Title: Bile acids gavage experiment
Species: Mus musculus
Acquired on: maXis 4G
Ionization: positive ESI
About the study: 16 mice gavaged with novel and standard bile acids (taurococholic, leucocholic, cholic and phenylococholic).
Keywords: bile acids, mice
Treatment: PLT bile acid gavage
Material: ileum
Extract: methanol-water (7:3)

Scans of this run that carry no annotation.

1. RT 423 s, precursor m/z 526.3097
95.0892 41
104.1123 57
155.0126 94
167.9785 70
173.0238 60
184.0741 381
185.0752 44
234.9987 43
339.2877 52
341.3044 999
342.3053 275
354.3001 88

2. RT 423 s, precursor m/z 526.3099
88.0436 50
95.0914 75
98.9882 145
125.0019 55
155.0124 238
167.9817 67
173.0228 153
184.0742 960
185.0780 91
267.2660 61
341.3044 999
342.3062 241
343.3080 64
354.2968 128

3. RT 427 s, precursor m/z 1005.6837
184.0752 619
341.3041 217
342.3075 64
464.3135 132
482.3236 724
483.3239 110
524.3701 999
525.3726 314
526.2952 49
526.3721 43
546.3508 44

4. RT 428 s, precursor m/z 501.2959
341.3034 156
443.2516 121
461.2616 999
462.2619 71
477.2256 44

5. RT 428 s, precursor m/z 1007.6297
184.0737 340
341.3035 297
342.3072 58
464.3113 153
465.3154 40
482.3217 999
483.3253 228
484.3274 55
504.3019 53
524.3690 602
525.3719 181
526.2913 74

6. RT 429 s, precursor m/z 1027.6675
184.0753 211
341.3031 140
482.3186 160
487.2751 77
504.3050 541
505.3065 141
524.3666 167
526.2827 63
544.3360 90
546.3496 999
547.3570 187
548.2980 461
548.3696 79
549.2966 141

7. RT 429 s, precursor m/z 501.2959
341.3039 155
443.2513 105
461.2615 999
462.2640 55
477.2279 63
495.2392 53

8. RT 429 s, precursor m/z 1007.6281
184.0743 187
341.3034 314
342.3053 94
421.2699 42
464.3114 176
465.3167 44
482.3210 999
483.3236 237
484.3270 59
504.3018 47
524.3666 414
525.3715 113
526.2960 76

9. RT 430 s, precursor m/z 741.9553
341.3020 523
342.3036 118
421.2624 81
464.3112 231
465.3121 68
482.3218 999
483.3253 283
484.3326 42
504.3096 77

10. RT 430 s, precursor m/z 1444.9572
482.3235 501
483.3268 128
484.3291 43
963.6407 999
964.6445 498
965.6412 140
1444.9722 53

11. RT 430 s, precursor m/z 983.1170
341.3095 80
464.3118 78
482.3233 679
483.3240 173
504.3053 999
505.3092 229

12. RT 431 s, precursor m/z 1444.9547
482.3219 999
483.3228 268
484.3263 52
963.6396 210
964.6469 113

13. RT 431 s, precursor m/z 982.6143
341.3012 55
464.3091 69
482.3241 505
483.3260 117
496.3328 43
497.3434 44
504.3037 999
505.3076 173

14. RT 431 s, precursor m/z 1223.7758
104.1108 259
127.1527 53
482.3220 999
483.3299 354
504.3044 136
505.3139 55
524.3699 729
526.2968 59
526.3782 69
546.3474 110
547.3496 75
963.6235 116
964.6417 223
985.6243 61

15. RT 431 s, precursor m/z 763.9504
104.1120 91
184.0734 182
198.0558 40
341.3048 161
464.3102 87
482.3200 338
483.3266 69
504.3026 75
524.3681 999
525.3713 323
526.2761 43
546.3514 170

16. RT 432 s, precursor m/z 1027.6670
104.1110 89
487.2775 62
504.3039 46
524.3698 228
525.3692 90
546.3508 999
547.3538 304
548.2971 56
548.3615 52

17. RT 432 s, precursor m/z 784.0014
104.1109 252
184.0746 218
524.3676 999
525.3710 362
526.3725 71
546.3492 272
547.3542 75

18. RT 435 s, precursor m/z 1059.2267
104.1117 74
524.3669 999
525.3759 299
526.3751 54
546.3499 584
547.3494 145
548.2886 48
548.3432 45
1047.7322 173
1048.7415 89

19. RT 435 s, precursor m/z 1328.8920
104.1076 91
524.3699 999
525.3713 193
526.3705 49
546.3512 107
547.3459 41
1069.7007 56

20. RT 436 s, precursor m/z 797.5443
104.1121 240
184.0745 230
487.2725 60
506.3492 50
518.3143 52
524.2791 63
524.3694 999
525.3686 267
526.3738 69
546.2529 48
546.3486 805
547.3463 263
548.3508 62
570.2653 50

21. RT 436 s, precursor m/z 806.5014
104.1107 465
184.0725 144
341.3022 70
487.2713 44
524.3694 999
525.3698 303
526.3716 97
546.3489 648
547.3603 144
548.3500 45

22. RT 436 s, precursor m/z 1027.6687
104.1117 105
184.0738 91
341.3091 61
487.2733 59
504.3013 129
524.3691 698
525.3625 70
527.3041 42
546.3511 999
547.3463 197
548.2919 173

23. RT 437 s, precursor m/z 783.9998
104.1107 213
184.0745 308
342.3001 64
464.3110 102
482.3185 166
487.2930 68
506.3474 71
524.2770 54
524.3658 999
525.3777 368
534.1751 52
546.3497 275
547.3489 98
574.3794 60

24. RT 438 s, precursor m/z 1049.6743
184.0745 41
341.3019 97
508.3006 53
524.3688 999
525.3735 247
526.3117 252
526.3745 60
527.3122 56
546.3504 43
1047.7418 58

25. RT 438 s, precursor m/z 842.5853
104.1115 234
487.2769 311
488.2807 79
524.3672 71
546.3506 999
547.3552 327
548.2902 69
548.3585 74

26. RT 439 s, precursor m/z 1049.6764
104.1123 43
106.0539 47
184.0740 58
341.3018 264
342.3086 67
421.2691 68
508.3005 126
524.3672 999
525.3719 319
526.3101 403
526.3691 69
527.3152 93
546.3506 57

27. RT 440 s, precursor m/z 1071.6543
104.1105 203
184.0720 119
341.2994 43
487.2753 48
524.3718 437
525.3738 73
526.3171 49
546.3520 999
547.3530 384
548.2936 685
548.3564 100
549.2943 208
550.3838 441
551.3867 117

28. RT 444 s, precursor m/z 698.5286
346.2699 999
347.2727 209
375.2491 178
376.2517 44

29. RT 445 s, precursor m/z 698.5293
149.0152 46
167.0246 49
196.1118 137
317.1734 59
335.1877 117
335.2576 66
346.2690 999
347.2301 135
347.2734 251
372.2404 300
372.7424 187
375.2493 277
376.2555 71
391.2119 52

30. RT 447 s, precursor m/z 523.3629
104.1110 274
106.0546 42
155.0127 139
173.0226 68
184.0741 975
185.0780 45
267.2652 47
341.3026 999
342.3062 74
354.2968 90
421.2681 99
506.3564 49

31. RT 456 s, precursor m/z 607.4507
104.1098 47
165.0954 89
166.0954 34
184.0750 95
279.1172 36
279.1522 36
294.2110 38
337.2335 564
338.2375 124
341.3087 48
351.2460 33
477.2361 37
495.2416 73
607.4521 999

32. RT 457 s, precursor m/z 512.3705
223.0490 63
230.1359 244
237.2217 41
311.1892 226
311.2561 80
312.1915 46
329.1983 149
341.3054 48
348.2401 999
348.7427 426
349.2427 110
367.2141 125
385.2256 88

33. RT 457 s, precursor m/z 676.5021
348.2418 184
348.7437 76
351.2494 999
352.2528 103

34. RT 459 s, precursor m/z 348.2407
95.0910 127
107.0885 123
121.1066 197
131.0053 138
135.1191 328
149.0134 199
167.0248 249
219.2114 217
223.0494 375
237.2200 232
293.1771 311
311.1880 999
312.1873 138
329.1968 703

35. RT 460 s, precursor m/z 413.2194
91.0425 71
95.0901 57
166.0667 64
207.0559 51
209.0879 58
233.1150 62
293.1786 291
294.1848 60
302.8907 64
311.1855 999
312.1975 350
313.1752 55
329.1986 818
330.2047 105

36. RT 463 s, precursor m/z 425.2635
85.0336 480
95.0889 155
104.0640 93
109.1056 108
113.0016 253
117.0725 99
119.0885 143
123.0492 92
123.1204 99
144.1033 148
149.0134 198
167.0238 313
368.1938 120
425.2633 999

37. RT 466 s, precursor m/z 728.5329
374.2563 300
374.7575 140
375.2582 41
377.2635 999
378.2671 129

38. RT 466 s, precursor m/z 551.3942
109.1043 54
131.0062 69
167.0227 124
197.1210 242
206.1245 107
243.1418 357
263.2363 109
319.1981 79
337.2023 334
337.2728 50
374.2558 999
374.7574 513
375.2598 165
393.2284 109

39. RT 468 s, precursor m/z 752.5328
377.2641 170
398.2573 49
401.2642 999
402.2674 148

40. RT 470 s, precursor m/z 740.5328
245.2264 61
263.2378 136
264.2397 49
337.2722 61
374.2552 363
374.7596 211
375.2616 57
383.2450 51
386.2568 999
386.7583 458
387.2598 147
409.2035 59
411.2039 81
413.1942 55

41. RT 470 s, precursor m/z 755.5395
377.2644 303
378.2678 88
401.2642 999
402.2672 244

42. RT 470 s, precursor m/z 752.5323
377.2641 309
401.2639 999
402.2679 147
733.5045 78

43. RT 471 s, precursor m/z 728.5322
374.2568 338
374.7583 155
375.2596 40
377.2646 999
378.2678 215

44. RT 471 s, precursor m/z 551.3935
184.0748 111
197.1188 149
206.1252 95
243.1443 122
263.2379 71
337.2041 266
337.2722 82
338.2085 63
355.2185 42
374.2567 999
374.7590 530
375.2609 135
393.2298 95

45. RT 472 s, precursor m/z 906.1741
374.2562 999
374.7582 452
375.2590 133
551.3946 979
551.8959 684
552.3975 266
552.8992 66
553.3934 41

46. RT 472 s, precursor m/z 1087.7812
245.2279 100
261.2189 76
263.2365 239
264.2416 64
337.2711 72
397.2384 47
415.2471 52
471.2726 52
733.5055 999
734.5083 448
735.5101 143

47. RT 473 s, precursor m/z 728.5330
374.2573 262
374.7586 115
377.2651 999
378.2684 158

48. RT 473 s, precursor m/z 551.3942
184.0744 73
197.1192 110
206.1255 46
243.1443 68
319.1940 54
337.2048 264
337.2716 107
338.2093 48
338.2728 45
355.2142 47
374.2563 999
374.7582 511
375.2597 164
393.2274 94

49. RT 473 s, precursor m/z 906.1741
374.2570 999
374.7589 457
375.2601 131
551.3958 878
551.8975 623
552.3987 225
552.8995 63

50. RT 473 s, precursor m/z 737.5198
245.2245 92
263.2369 269
264.2359 96
337.2730 147
377.2651 597
378.2673 999
379.2710 785
380.2759 262
383.2435 83
386.2585 90
409.1988 230
411.2036 189
413.2006 62
734.5098 71

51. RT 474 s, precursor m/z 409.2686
94.9917 122
95.0969 75
110.1090 53
113.0029 999
126.0105 55
169.0290 345
185.0065 66
190.0806 58
193.0846 59
233.0774 54
283.0979 78
291.1579 73
351.1585 59
354.8041 59

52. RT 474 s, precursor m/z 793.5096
183.0436 101
184.0752 204
313.2675 87
319.1927 178
337.2046 999
338.2052 209
355.2117 158
377.2606 85
393.2302 991
394.2323 314
437.2974 85
438.2890 85
439.2367 523
440.2347 94

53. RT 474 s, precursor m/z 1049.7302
341.1788 999
342.1837 215
359.1936 140
695.4542 500
696.4599 236
697.4790 53

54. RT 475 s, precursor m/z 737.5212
184.0768 179
245.2221 85
263.2363 257
264.2408 74
337.2766 63
377.2662 656
378.2678 979
379.2710 999
380.2730 269
383.2505 65
386.2555 94
409.2016 137
411.2051 140
413.2050 67

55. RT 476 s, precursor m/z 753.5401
377.2656 378
378.2643 50
399.2659 171
399.7676 56
401.2653 999
402.2653 241
427.2800 82

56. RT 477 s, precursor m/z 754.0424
377.2643 401
378.2714 101
399.2652 56
401.2643 999
402.2676 235
427.2773 74

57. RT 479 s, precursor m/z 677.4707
323.1934 999
324.1977 177
325.1988 42
377.2622 148

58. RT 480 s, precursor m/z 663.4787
81.0758 138
157.0999 67
184.0662 89
206.1228 66
278.1333 63
307.1437 61
309.1360 173
311.1336 64
323.1849 92
337.2283 97
374.2325 62
377.2636 366
478.2390 68
663.4758 999

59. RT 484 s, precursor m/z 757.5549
184.0746 146
377.2640 480
378.2672 110
401.2653 82
403.2799 999
404.2849 255
405.2863 43

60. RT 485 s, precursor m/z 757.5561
184.0737 102
377.2640 416
378.2660 108
403.2798 999
404.2825 233
405.2879 40
